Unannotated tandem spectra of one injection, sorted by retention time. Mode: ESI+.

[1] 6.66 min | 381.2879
158.1649	100
339.3180	84
362.3230	81
324.3336	80
109.0561	77
281.1199	77
283.1503	75
254.1085	68
270.2924	67
99.0841	61
209.0978	61
378.3249	61
310.2159	60
324.3085	60
111.0190	56
260.0951	56
244.2764	55
373.4569	53
228.2203	52
327.3228	52
371.1554	51
298.7307	48
122.0736	36
381.2849	31

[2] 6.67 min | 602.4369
225.0564	100
207.0450	63
281.1216	36
226.0603	34
600.4118	28
602.4337	26
411.2609	19
179.0468	19
282.1217	17
299.1367	14
490.3078	13
493.2747	13
283.2506	12
151.0501	11
180.0507	11
151.0135	11
338.1947	11
545.3694	10
134.0389	9
190.0982	9
243.0695	9
135.0260	9
434.2361	9
228.9838	8
258.1589	8
89.0202	8
179.0224	8
256.0740	8
161.0336	8
270.2668	8
277.1673	8
393.2598	8
104.8996	8
379.2329	8
123.0885	7
135.0537	7

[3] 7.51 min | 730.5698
184.0502	100
337.2625	36
339.2782	32
340.2794	30
127.0555	22
338.2660	21
294.3039	20
110.0383	19
312.2568	17
185.0469	16
557.8959	16
163.1185	16
366.3144	15
148.0954	15
167.0531	14
178.0869	14
132.9635	14
339.3303	14
537.7297	14
577.1891	14
191.1190	14
426.7598	14
368.2002	14
308.2857	13
545.4294	13
574.6368	13
200.9701	13
135.1136	13
309.2848	12
361.2637	12
398.1987	12
586.5350	12
199.0721	12
341.2722	12
572.6133	12
587.5947	12

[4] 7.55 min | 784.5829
184.0498	100
595.3449	15
86.0552	14
225.1788	14
268.1202	13
414.8078	13
183.9856	13
339.2714	13
482.8350	12
310.9269	11
242.1275	11
186.0599	11
261.1347	11
672.3852	11
239.0684	11
669.7434	10
301.1129	10
717.7821	10
457.1555	10
195.0532	10
604.9827	10
641.5958	10
642.5075	10
770.4060	10
339.1822	10
447.1709	10
502.7545	10
606.8764	10
382.8388	10
601.7452	10
722.9683	10
214.9045	9
513.8967	9
200.0974	9
352.9465	9
371.9789	9

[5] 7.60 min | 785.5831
184.0475	100
292.0812	12
159.0663	11
187.0647	11
137.0273	11
536.9529	11
481.1156	11
387.2353	10
523.9364	10
161.0132	10
456.5140	9
243.0907	9
193.1006	9
337.1023	9
462.8861	9
198.0693	9
108.0119	9
562.3188	9
686.6617	9
427.8286	9
605.5621	9
654.6123	9
193.2028	8
339.2760	8
605.7361	8
615.8519	8
721.8999	8
435.1542	8
714.3885	8
124.9708	8
125.0464	8
129.0695	8
154.9853	8
525.8174	8
575.2283	8
185.0635	8

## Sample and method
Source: Homo sapiens
Instrument: maXis
Preparation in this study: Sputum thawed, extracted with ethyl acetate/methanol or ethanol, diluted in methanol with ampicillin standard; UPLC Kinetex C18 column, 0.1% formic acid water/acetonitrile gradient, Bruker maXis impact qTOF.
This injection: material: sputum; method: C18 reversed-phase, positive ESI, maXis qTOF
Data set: Cross Sectional CF Sputum Samples
Tags: cystic fibrosis, sputum
Accession: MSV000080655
